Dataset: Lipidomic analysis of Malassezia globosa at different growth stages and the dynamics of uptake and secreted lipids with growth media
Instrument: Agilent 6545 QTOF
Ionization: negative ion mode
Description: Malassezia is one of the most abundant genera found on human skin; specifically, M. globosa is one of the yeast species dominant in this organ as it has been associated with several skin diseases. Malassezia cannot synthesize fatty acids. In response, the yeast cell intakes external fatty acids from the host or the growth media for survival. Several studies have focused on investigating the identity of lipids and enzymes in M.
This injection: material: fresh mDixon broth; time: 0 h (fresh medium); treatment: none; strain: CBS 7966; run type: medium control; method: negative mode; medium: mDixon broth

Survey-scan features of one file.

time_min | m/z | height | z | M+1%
12.22 | 293.179 | 1.2e3 | - | -
12.22 | 132.923 | 1.4e3 | - | -
12.25 | 173.010 | 1.4e3 | - | -
12.25 | 248.024 | 1.9e3 | - | -
12.25 | 230.015 | 1.1e3 | - | -
12.26 | 220.027 | 1.3e3 | - | -
12.30 | 231.012 | 1.0e3 | - | -
12.31 | 247.025 | 1.3e3 | - | -
12.31 | 172.830 | 1.3e3 | - | -
12.31 | 415.323 | 1.1e3 | - | -
12.33 | 105.017 | 1.6e3 | - | -
12.33 | 489.315 | 2.0e3 | - | -
12.34 | 339.328 | 1.0e3 | - | -
12.35 | 530.321 | 2.5e3 | - | -
12.35 | 175.874 | 1.4e3 | - | -
12.35 | 148.008 | 1.3e3 | - | -
12.37 | 311.170 | 2.0e3 | - | -
12.37 | 842.196 | 1.1e3 | - | -
12.38 | 105.017 | 1.7e3 | - | -
12.40 | 284.269 | 1.2e3 | - | -
12.43 | 159.021 | 1.4e3 | - | -
12.45 | 176.020 | 1.0e3 | - | -
12.46 | 102.005 | 1.2e3 | - | -
12.50 | 161.005 | 1.4e3 | - | -
12.51 | 156.013 | 2.1e3 | - | -
12.51 | 231.013 | 1.1e3 | - | -
12.52 | 107.025 | 1.0e3 | - | -
12.58 | 501.322 | 1.1e3 | - | -
12.61 | 105.017 | 1.7e3 | - | -
12.62 | 218.014 | 1.1e3 | - | -
12.67 | 221.024 | 1.0e3 | - | -
12.67 | 168.836 | 1.3e3 | - | -
12.67 | 128.999 | 1.3e3 | - | -
12.69 | 247.061 | 1.2e3 | - | -
12.71 | 147.009 | 2.2e3 | - | -
12.72 | 155.017 | 1.1e3 | - | -
12.72 | 146.013 | 1.9e3 | - | -
12.72 | 190.019 | 1.4e3 | - | -
12.74 | 219.029 | 1.6e3 | - | -
12.75 | 247.025 | 1.5e3 | - | -
12.77 | 136.863 | 1.3e3 | - | -
12.77 | 460.317 | 1.2e3 | - | -
12.84 | 133.009 | 2.4e3 | - | -
12.84 | 128.002 | 1.0e3 | - | -
12.85 | 160.009 | 1.0e3 | - | -
12.87 | 233.009 | 3.0e3 | - | -
12.89 | 557.459 | 1.1e3 | 1 | 55
12.92 | 217.035 | 1.1e3 | - | -
12.93 | 149.004 | 1.3e3 | - | -
12.94 | 207.010 | 1.4e3 | - | -
12.95 | 202.999 | 1.0e3 | - | -
12.96 | 128.999 | 1.0e3 | - | -
12.97 | 955.971 | 2.0e3 | - | -
12.97 | 206.014 | 1.3e3 | - | -
12.97 | 109.041 | 1.0e3 | - | -
13.01 | 125.900 | 1.2e3 | - | -
13.02 | 429.301 | 1.0e3 | - | -
13.03 | 232.013 | 2.4e3 | - | -
13.05 | 176.020 | 1.0e3 | - | -
13.06 | 231.013 | 1.1e3 | - | -
13.08 | 177.017 | 1.1e3 | - | -
13.10 | 113.003 | 1.9e3 | - | -
13.10 | 219.049 | 1.3e3 | - | -
13.10 | 173.010 | 1.2e3 | - | -
13.11 | 142.925 | 1.1e3 | - | -
13.12 | 187.004 | 2.6e3 | - | -
13.13 | 172.830 | 1.5e3 | - | -
13.14 | 160.008 | 1.1e3 | - | -
13.14 | 163.004 | 1.1e3 | - | -
13.14 | 281.250 | 1.1e3 | - | -
13.15 | 148.008 | 1.1e3 | - | -
13.17 | 1025.163 | 2.5e3 | 1 | 85
13.17 | 284.269 | 1.1e3 | - | -
13.18 | 876.149 | 1.5e3 | - | -
13.18 | 116.026 | 1.4e3 | - | -
13.18 | 1028.162 | 1.7e3 | 1 | 49
13.18 | 247.027 | 1.2e3 | - | -
13.19 | 146.012 | 1.6e3 | - | -
13.19 | 875.146 | 1.9e3 | - | -
13.19 | 877.146 | 1.6e3 | 1 | 51
13.19 | 335.012 | 1.0e3 | - | -
13.20 | 231.014 | 1.0e3 | - | -
13.22 | 517.322 | 1.1e3 | 1 | 36
13.23 | 235.022 | 1.2e3 | - | -
13.23 | 1034.241 | 1.8e3 | - | -
13.23 | 231.012 | 1.2e3 | - | -
13.24 | 460.314 | 1.3e3 | - | -
13.24 | 1049.237 | 1.1e3 | 1 | 73
13.24 | 1004.231 | 2.5e3 | - | -
13.24 | 255.234 | 1.4e3 | - | -
13.25 | 1033.240 | 2.1e3 | - | -
13.25 | 1035.240 | 1.5e3 | - | -
13.25 | 156.013 | 1.1e3 | - | -
13.26 | 175.873 | 1.1e3 | - | -
13.27 | 176.020 | 1.2e3 | - | -
13.28 | 473.402 | 1.8e3 | - | -
13.28 | 128.998 | 1.6e3 | - | -
13.30 | 230.014 | 1.2e3 | - | -
13.33 | 960.241 | 1.3e3 | - | -
13.33 | 982.990 | 2.9e3 | - | -
13.34 | 959.240 | 1.7e3 | - | -
13.35 | 129.000 | 1.4e3 | - | -
13.35 | 1095.245 | 1.3e3 | - | -
13.36 | 806.107 | 2.4e3 | 1 | 55
13.36 | 246.065 | 1.0e3 | - | -
13.37 | 165.041 | 1.6e3 | - | -
13.38 | 1094.245 | 1.2e3 | - | -
13.38 | 148.008 | 1.1e3 | - | -
13.38 | 1093.245 | 1.0e3 | - | -
13.38 | 239.060 | 1.2e3 | - | -
13.41 | 105.018 | 2.0e3 | - | -
13.42 | 128.001 | 1.2e3 | - | -
13.42 | 159.021 | 1.2e3 | - | -
13.43 | 234.026 | 1.9e3 | - | -
13.45 | 262.038 | 1.2e3 | - | -
13.45 | 206.014 | 1.2e3 | - | -
13.47 | 230.014 | 1.1e3 | - | -
13.50 | 231.011 | 1.4e3 | - | -
13.51 | 245.029 | 1.1e3 | - | -
13.52 | 246.027 | 1.6e3 | - | -
13.53 | 233.029 | 1.2e3 | - | -
13.54 | 173.010 | 1.5e3 | - | -
13.57 | 513.328 | 1.7e3 | - | -
13.57 | 234.026 | 1.6e3 | - | -
13.58 | 231.013 | 1.3e3 | - | -
13.58 | 149.004 | 1.4e3 | - | -
13.60 | 173.011 | 1.3e3 | - | -
13.60 | 230.015 | 1.1e3 | - | -
13.60 | 160.008 | 1.0e3 | - | -
13.61 | 246.065 | 1.1e3 | - | -
13.62 | 247.026 | 1.2e3 | - | -
13.62 | 489.317 | 1.5e3 | - | -
13.63 | 284.268 | 1.1e3 | - | -
13.64 | 112.007 | 1.6e3 | - | -
13.66 | 175.874 | 1.1e3 | - | -
13.66 | 274.021 | 1.1e3 | - | -
13.66 | 142.925 | 1.0e3 | - | -
13.69 | 177.017 | 1.3e3 | - | -
13.69 | 218.928 | 1.5e3 | - | -
13.70 | 247.025 | 1.8e3 | - | -
13.70 | 102.005 | 1.0e3 | - | -
13.71 | 182.988 | 1.3e3 | - | -
13.71 | 1025.163 | 1.3e3 | 1 | 88
13.72 | 105.017 | 1.5e3 | - | -
13.74 | 234.026 | 1.4e3 | - | -
13.74 | 159.022 | 1.2e3 | - | -
13.74 | 1175.778 | 1.2e3 | - | -
13.76 | 123.902 | 1.4e3 | - | -
13.78 | 255.234 | 1.1e3 | - | -
13.78 | 915.214 | 1.2e3 | - | -
13.78 | 221.025 | 1.1e3 | - | -
13.79 | 582.514 | 2.8e3 | 1 | 20
13.80 | 170.832 | 1.7e3 | - | -
13.80 | 916.214 | 1.1e3 | - | -
13.87 | 1096.858 | 1.1e3 | - | -
13.88 | 1095.857 | 1.4e3 | 1 | 55
13.88 | 109.041 | 1.2e3 | - | -
13.89 | 1029.876 | 1.8e3 | 1 | 44
13.89 | 235.024 | 1.3e3 | - | -
13.89 | 128.998 | 1.3e3 | - | -
13.89 | 1007.901 | 1.2e3 | 1 | 71
13.91 | 248.025 | 1.7e3 | - | -
13.93 | 160.009 | 1.1e3 | - | -
13.93 | 139.007 | 1.6e3 | - | -
13.95 | 177.001 | 1.1e3 | - | -
13.96 | 451.294 | 1.2e3 | - | -
13.96 | 1025.164 | 1.3e3 | 1 | 94
13.98 | 207.010 | 1.8e3 | - | -
13.98 | 104.021 | 1.5e3 | - | -
14.00 | 559.476 | 1.0e3 | - | -
14.00 | 1027.164 | 1.2e3 | 1 | 90
14.01 | 231.015 | 1.1e3 | - | -
14.03 | 471.382 | 1.1e3 | - | -
14.05 | 159.022 | 1.1e3 | - | -
14.06 | 186.007 | 2.3e3 | - | -
14.08 | 231.012 | 1.2e3 | - | -
14.08 | 116.026 | 1.1e3 | - | -
14.10 | 112.007 | 1.5e3 | - | -
14.11 | 176.020 | 1.4e3 | - | -
14.13 | 246.065 | 1.1e3 | - | -
14.13 | 234.026 | 1.3e3 | - | -
14.13 | 815.179 | 1.1e3 | 1 | 63
14.15 | 132.013 | 2.3e3 | - | -
14.15 | 532.321 | 1.0e3 | - | -
14.15 | 607.460 | 3.0e3 | - | -
14.18 | 206.014 | 1.6e3 | - | -
14.18 | 608.464 | 1.4e3 | - | -
14.20 | 156.014 | 1.6e3 | - | -
14.20 | 128.998 | 1.1e3 | - | -
14.23 | 192.015 | 1.0e3 | - | -
14.24 | 1025.163 | 2.7e3 | - | -
14.24 | 1026.164 | 2.9e3 | 1 | 102
14.24 | 143.901 | 2.5e3 | - | -
14.25 | 146.012 | 2.1e3 | - | -
14.25 | 134.865 | 2.1e3 | - | -
14.26 | 1029.161 | 1.2e3 | 1 | 56
14.27 | 128.001 | 1.2e3 | - | -
14.29 | 220.027 | 1.1e3 | - | -
14.29 | 163.004 | 1.2e3 | - | -
14.30 | 955.971 | 1.8e3 | - | -
